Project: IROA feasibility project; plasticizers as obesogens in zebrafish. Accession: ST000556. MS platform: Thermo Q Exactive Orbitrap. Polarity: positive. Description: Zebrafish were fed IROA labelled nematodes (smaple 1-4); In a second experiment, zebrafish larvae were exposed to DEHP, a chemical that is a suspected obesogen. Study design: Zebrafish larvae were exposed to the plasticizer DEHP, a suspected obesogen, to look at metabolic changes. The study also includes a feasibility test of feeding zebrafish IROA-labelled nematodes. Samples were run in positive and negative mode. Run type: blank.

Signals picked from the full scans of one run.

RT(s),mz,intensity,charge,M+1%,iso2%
667,102.063,7.0e4,-,-,-
667,181.159,3.0e4,-,-,-
667,253.142,2.6e4,-,-,-
667,621.418,2.0e4,1,39,-
668,181.086,7.5e4,-,-,-
668,102.007,8.8e4,-,-,-
668,90.507,6.1e4,-,-,-
669,82.019,3.4e4,-,-,-
669,151.075,2.2e4,-,-,-
669,147.080,1.6e4,-,-,-
670,385.183,2.3e4,-,-,-
670,90.507,5.6e4,-,-,-
670,225.060,3.8e4,-,-,-
670,182.039,2.3e4,-,-,-
670,160.527,8.0e4,2,20,-
670,169.533,7.7e4,2,21,-
670,224.063,6.4e4,-,-,-
670,263.055,4.2e4,1,10,-
670,277.176,3.0e4,-,-,-
670,325.027,2.7e4,-,-,-
671,112.037,1.6e4,-,-,-
671,233.151,2.1e4,-,-,-
671,171.138,7.7e4,1,14,-
671,83.037,4.3e4,-,-,-
672,90.548,6.0e4,-,-,-
672,89.507,1.3e5,-,-,-
672,341.157,3.9e4,-,-,-
672,183.945,2.4e4,-,-,-
673,88.023,1.3e5,-,-,-
673,73.532,5.8e4,-,-,-
673,90.507,5.3e4,-,-,-
673,213.148,2.1e4,-,-,-
673,103.507,1.7e4,-,-,-
674,83.517,5.8e4,-,-,-
674,81.501,1.6e4,-,-,-
674,216.231,3.7e4,-,-,-
674,183.138,3.6e4,-,-,-
674,151.005,2.2e4,-,-,-
674,155.106,1.3e5,1,10,-
675,93.024,2.0e4,-,-,-
676,102.007,8.7e4,-,-,-
676,73.532,6.0e4,-,-,-
677,168.085,6.5e4,2,22,-
677,90.506,5.7e4,-,-,-
677,90.548,4.6e4,-,-,-
677,285.130,1.8e4,-,-,-
677,211.133,2.9e4,-,-,-
677,195.174,4.1e4,-,-,-
677,99.014,3.9e4,-,-,-
677,155.143,3.1e4,-,-,-
677,106.539,1.7e4,-,-,-
678,90.507,6.3e4,-,-,-
678,90.549,5.4e4,-,-,-
678,201.112,5.6e4,-,-,-
678,244.226,5.0e4,-,-,-
679,113.518,1.6e4,-,-,-
679,89.507,1.3e5,-,-,-
680,99.014,4.8e4,-,-,-
680,84.055,1.6e4,-,-,-
681,73.532,6.1e4,-,-,-
681,268.187,5.5e4,1,19,-
681,70.514,2.4e4,-,-,-
681,266.151,1.2e5,1,18,-
681,273.253,2.6e4,-,-,-
682,229.199,1.2e5,-,-,-
682,193.159,2.4e4,-,-,-
682,169.122,6.7e4,1,13,-
682,211.169,3.2e4,-,-,-
682,281.172,2.0e4,-,-,-
682,172.169,2.0e4,-,-,-
682,70.514,2.5e4,-,-,-
682,93.024,2.0e4,-,-,-
683,99.557,1.7e4,-,-,-
683,100.529,2.5e4,-,-,-
683,89.507,1.3e5,-,-,-
683,90.505,5.2e4,-,-,-
683,195.137,3.1e4,-,-,-
683,133.101,1.6e4,-,-,-
684,220.935,3.4e4,-,-,-
684,103.507,1.9e4,-,-,-
684,153.091,1.8e4,-,-,-
684,186.185,1.6e4,-,-,-
684,136.087,1.6e4,-,-,-
684,313.236,2.2e4,-,-,-
684,73.532,5.3e4,-,-,-
684,205.179,9.6e4,1,12,-
684,331.248,5.7e4,1,25,-
684,111.055,3.3e4,-,-,-
684,295.227,2.2e4,-,-,-
684,205.614,2.0e4,-,-,-
684,186.128,1.7e4,-,-,-
685,163.093,4.6e4,2,23,-
685,215.163,4.3e4,-,-,-
685,142.580,2.7e4,-,-,-
685,247.178,1.7e4,-,-,-
685,174.602,1.6e4,-,-,-
685,91.542,1.6e4,-,-,-
685,181.122,5.6e4,1,13,-
685,223.096,2.0e4,-,-,-
685,81.540,1.6e4,-,-,-
686,89.507,1.3e5,-,-,-
687,83.517,5.5e4,-,-,-
687,102.008,7.0e4,-,-,-
687,115.112,2.5e4,-,-,-
687,317.195,8.2e4,1,16,-
687,73.532,6.2e4,-,-,-
687,299.185,3.5e4,-,-,-
687,90.507,5.4e4,-,-,-
687,74.096,5.3e4,-,-,-
687,90.549,5.0e4,-,-,-
687,99.014,4.5e4,-,-,-
687,674.506,3.6e4,1,44,-
687,198.588,2.8e4,-,-,-
687,334.221,2.1e4,-,-,-
687,339.177,2.0e4,-,-,-
688,70.514,2.4e4,-,-,-
688,123.055,1.6e4,-,-,-
689,83.517,5.7e4,-,-,-
689,90.507,5.4e4,-,-,-
689,407.300,5.3e4,1,28,-
690,429.282,6.0e4,-,-,-
690,73.532,5.5e4,-,-,-
690,102.006,7.7e4,-,-,-
690,90.503,4.9e4,-,-,-
690,317.048,3.6e4,-,-,-
690,342.101,3.2e4,-,-,-
690,337.146,1.8e4,-,-,-
690,235.167,1.7e4,-,-,-
691,195.174,1.7e4,-,-,-
691,89.507,1.3e5,-,-,-
691,245.174,9.4e4,1,15,-
691,227.163,4.1e4,-,-,-
692,255.156,3.9e4,-,-,-
692,70.514,2.4e4,-,-,-
692,299.183,2.4e4,-,-,-
692,183.091,2.7e4,-,-,-
692,251.127,1.7e4,-,-,-
692,195.137,6.9e4,-,-,-
692,213.148,4.0e4,-,-,-
692,118.047,1.6e4,-,-,-
693,167.078,2.0e4,-,-,-
693,230.247,4.3e4,1,10,-
693,172.169,3.5e4,-,-,-
693,82.022,1.4e5,-,-,-
694,209.154,2.4e4,-,-,-
694,343.295,2.2e4,-,-,-
694,169.159,8.0e4,-,-,-
694,83.517,5.5e4,-,-,-
695,127.112,2.7e4,-,-,-
695,90.548,4.7e4,-,-,-
696,229.143,8.3e4,-,-,-
696,73.532,5.4e4,-,-,-
696,175.075,2.3e4,-,-,-
696,296.165,1.9e4,-,-,-
696,100.011,1.6e4,-,-,-
696,293.109,4.6e4,1,21,-
696,315.089,2.6e4,-,-,-
696,83.517,3.9e4,-,-,-
697,89.507,1.1e5,-,-,-
697,102.062,5.5e4,-,-,-
697,83.517,4.9e4,-,-,-
698,99.014,3.5e4,-,-,-
698,81.070,2.9e4,-,-,-
698,221.117,2.9e4,-,-,-
698,243.099,1.6e4,-,-,-
699,165.127,2.2e4,-,-,-
699,306.263,2.0e4,-,-,-
699,253.106,1.8e4,-,-,-
699,348.274,3.3e4,-,-,-
699,165.091,2.7e4,-,-,-
699,272.185,1.8e4,-,-,-
700,90.507,4.8e4,-,-,-
700,255.158,4.0e4,-,-,-
700,226.127,3.3e4,-,-,-
700,194.106,3.6e4,-,-,-
700,369.194,2.5e4,-,-,-
700,211.133,2.5e4,-,-,-
700,277.215,2.1e4,-,-,-
700,81.014,2.0e4,-,-,-
701,354.232,6.7e4,-,-,-
701,185.100,2.8e4,-,-,-
701,186.221,2.2e4,-,-,-
701,197.625,1.7e4,-,-,-
701,82.022,1.2e5,-,-,-
701,90.507,5.2e4,-,-,-
701,93.024,1.8e4,-,-,-
701,213.185,2.1e4,-,-,-
702,73.532,5.3e4,-,-,-
702,102.008,6.0e4,-,-,-
703,90.506,5.1e4,-,-,-
703,269.175,1.7e4,-,-,-
703,297.241,1.6e4,-,-,-
703,89.507,1.1e5,-,-,-
703,333.264,1.9e4,-,-,-
704,85.076,2.4e4,-,-,-
705,155.106,1.2e5,1,9,-
705,109.101,4.6e4,-,-,-
705,247.130,4.2e4,1,17,-
705,90.550,4.1e4,-,-,-
705,221.151,1.7e4,-,-,-
705,88.023,1.1e5,-,-,-
705,149.096,1.8e4,-,-,-
706,90.506,6.0e4,-,-,-
706,99.014,4.1e4,-,-,-
707,199.169,4.5e4,-,-,-
707,106.539,1.6e4,-,-,-
707,295.189,7.6e4,1,19,-
707,217.104,3.3e4,-,-,-
707,732.543,2.0e4,1,44,-
707,330.227,1.6e4,-,-,-
707,213.148,1.2e5,1,13,-
707,195.101,2.3e4,-,-,-
707,181.159,1.7e4,-,-,-
707,82.022,1.2e5,-,-,-
708,249.145,2.1e4,-,-,-
708,265.178,4.1e4,-,-,-
708,305.171,3.9e4,1,18,-
709,837.256,5.0e4,1,49,-
709,281.173,2.1e4,-,-,-
709,299.185,4.3e4,-,-,-
709,309.130,2.4e4,-,-,-
709,73.532,5.0e4,-,-,-
710,309.205,2.1e4,-,-,-
710,196.110,1.8e4,-,-,-
710,167.085,1.6e4,-,-,-
710,327.216,2.1e4,-,-,-
710,206.190,2.3e4,-,-,-
711,89.507,1.0e5,-,-,-
711,172.169,6.5e4,-,-,-
711,102.008,6.2e4,-,-,-
711,90.550,3.5e4,-,-,-
711,165.091,3.4e4,-,-,-
711,83.517,4.8e4,-,-,-
711,132.531,2.2e4,-,-,-
712,115.016,2.4e4,-,-,-
712,82.519,1.8e4,-,-,-
712,327.180,2.3e4,-,-,-
712,209.154,1.1e5,1,15,-
712,279.157,2.5e4,-,-,-
712,237.111,2.2e4,-,-,-
713,185.627,5.7e4,-,-,-
713,167.548,2.0e4,-,-,-
714,297.241,1.7e4,-,-,-
714,275.163,1.6e4,-,-,-
714,188.061,7.9e4,2,19,-
714,158.027,2.8e4,-,-,-
714,333.262,2.2e4,-,-,-
714,176.554,3.7e4,2,22,-
714,265.105,2.8e4,-,-,-
714,289.177,2.4e4,-,-,-
714,113.059,2.4e4,-,-,-
714,118.065,1.6e4,-,-,-
715,309.169,3.7e4,1,28,-
715,114.066,1.8e4,-,-,-
716,465.340,6.4e4,1,25,-
716,186.185,6.1e4,1,16,-
716,487.322,5.0e4,1,29,-
716,171.138,1.3e5,1,11,-
716,90.507,5.6e4,-,-,-
716,73.532,5.4e4,-,-,-
716,265.179,3.3e4,-,-,-
717,83.517,4.0e4,-,-,-
718,84.064,6.5e4,-,-,-
718,157.122,1.2e5,1,10,-
718,139.111,8.8e4,-,-,-
718,94.040,1.7e4,-,-,-
719,83.517,3.8e4,-,-,-
719,169.159,7.5e4,1,12,-
719,212.200,2.7e4,-,-,-
720,73.532,4.8e4,-,-,-
720,229.179,2.5e4,-,-,-
720,167.107,2.5e4,-,-,-
721,213.148,2.4e4,-,-,-
721,225.148,2.2e4,-,-,-
721,173.916,1.8e4,-,-,-
721,293.173,5.4e4,1,19,-
721,259.189,4.8e4,-,-,-
721,235.130,4.1e4,-,-,-
721,230.174,2.4e4,-,-,-
721,216.096,2.0e4,-,-,-
721,193.591,1.8e4,-,-,-
721,255.158,5.8e4,1,16,-
721,241.180,2.0e4,-,-,-
723,367.332,7.0e4,1,23,-
723,389.313,4.0e4,1,24,-
723,302.269,1.9e4,-,-,-
723,89.507,9.4e4,-,-,-
724,174.994,1.6e4,-,-,-
724,172.169,9.5e4,1,10,-
724,413.289,1.6e4,-,-,-
725,73.532,4.2e4,-,-,-
725,265.178,2.3e4,-,-,-
725,263.162,1.8e4,-,-,-
725,83.517,4.2e4,-,-,-
726,209.190,7.7e4,1,14,-
726,185.153,5.7e4,1,14,-
726,183.138,4.4e4,-,-,-
726,191.179,1.9e4,-,-,-
727,219.137,7.2e4,1,17,-
727,179.106,3.0e4,-,-,-
727,238.156,2.3e4,-,-,-
727,181.086,6.9e4,-,-,-
727,83.517,3.6e4,-,-,-
727,199.093,9.2e4,2,25,-
727,161.096,7.0e4,1,13,-
727,183.065,3.0e4,-,-,-
727,221.117,2.7e4,-,-,-
727,318.205,2.7e4,-,-,-
727,158.040,2.0e4,-,-,-
727,187.585,1.6e4,-,-,-
727,219.606,1.2e5,2,24,-
727,328.210,8.4e4,1,19,-
727,165.054,3.9e4,-,-,-
727,293.174,3.7e4,-,-,-
727,374.163,3.1e4,1,26,-
727,151.075,2.5e4,-,-,-
727,239.201,2.1e4,-,-,-
727,121.065,2.1e4,-,-,-
728,208.099,2.5e4,-,-,-
728,102.063,4.4e4,-,-,-
728,419.240,3.6e4,-,-,-
728,341.195,2.0e4,-,-,-
728,233.151,1.6e4,-,-,-
729,89.507,9.7e4,-,-,-
729,83.517,4.0e4,-,-,-
729,241.178,3.0e4,-,-,-
729,253.179,1.9e4,-,-,-
730,411.093,1.8e4,1,43,-
731,216.096,8.2e4,2,34,-
731,204.588,3.7e4,-,-,-
731,255.121,2.3e4,-,-,-
731,195.583,1.8e4,-,-,-
731,339.262,2.4e4,-,-,-
731,172.141,2.0e4,-,-,-
731,161.987,1.7e4,-,-,-
731,413.289,1.6e4,-,-,-
732,317.279,5.5e4,-,-,-
732,83.517,3.6e4,-,-,-
732,153.127,5.1e4,-,-,-
732,82.022,9.6e4,-,-,-
732,103.037,4.4e4,-,-,-
732,337.235,1.9e4,-,-,-
733,89.507,8.9e4,-,-,-
733,368.299,1.6e4,-,-,-
733,317.135,1.8e4,-,-,-
733,135.080,1.0e5,-,-,-
733,309.169,9.3e4,1,26,-
733,219.047,1.7e4,-,-,-
733,99.558,1.7e4,-,-,-
734,99.014,3.1e4,-,-,-
734,307.248,2.1e4,-,-,-
734,112.037,2.0e4,-,-,-
734,227.200,7.3e4,1,13,-
734,324.273,3.0e4,-,-,-
734,312.228,2.0e4,-,-,-
735,263.220,5.1e4,-,-,-
735,285.203,4.7e4,1,11,-
735,280.247,3.5e4,-,-,-
735,209.189,2.3e4,-,-,-
735,413.333,2.0e4,-,-,-
735,318.281,1.6e4,-,-,-
735,83.517,3.5e4,-,-,-
735,84.058,2.3e4,-,-,-
735,88.023,1.1e5,-,-,-
735,114.558,1.8e4,-,-,-
736,89.507,8.3e4,-,-,-
736,91.505,2.4e4,-,-,-
736,373.293,4.6e4,1,21,-
736,92.522,1.3e5,-,-,-
736,241.178,4.6e4,-,-,-
736,219.194,2.5e4,-,-,-
737,217.122,2.5e4,-,-,-
738,295.190,6.4e4,1,21,-
738,73.532,3.9e4,-,-,-
738,293.208,1.7e4,-,-,-
738,132.531,2.1e4,-,-,-
738,123.045,1.9e4,-,-,-
738,131.552,1.7e4,-,-,-
738,96.526,1.6e4,-,-,-
738,523.385,5.1e4,1,32,-
739,318.300,1.2e5,1,21,-
739,89.507,9.2e4,-,-,-
739,288.289,3.6e4,-,-,-
739,545.366,3.4e4,1,29,-
739,340.280,3.1e4,-,-,-
739,73.532,4.0e4,-,-,-
739,83.517,3.5e4,-,-,-
740,211.169,3.5e4,-,-,-
740,331.217,1.7e4,-,-,-
740,345.226,4.4e4,1,18,-
740,235.642,2.8e4,-,-,-
740,327.217,2.1e4,-,-,-
741,373.294,7.9e4,1,25,-
741,391.306,6.1e4,1,30,-
741,355.283,3.9e4,-,-,-
741,408.332,1.7e4,-,-,-
741,309.169,2.4e4,-,-,-
741,221.151,1.8e4,-,-,-
741,89.507,8.5e4,-,-,-
741,125.132,2.3e4,-,-,-
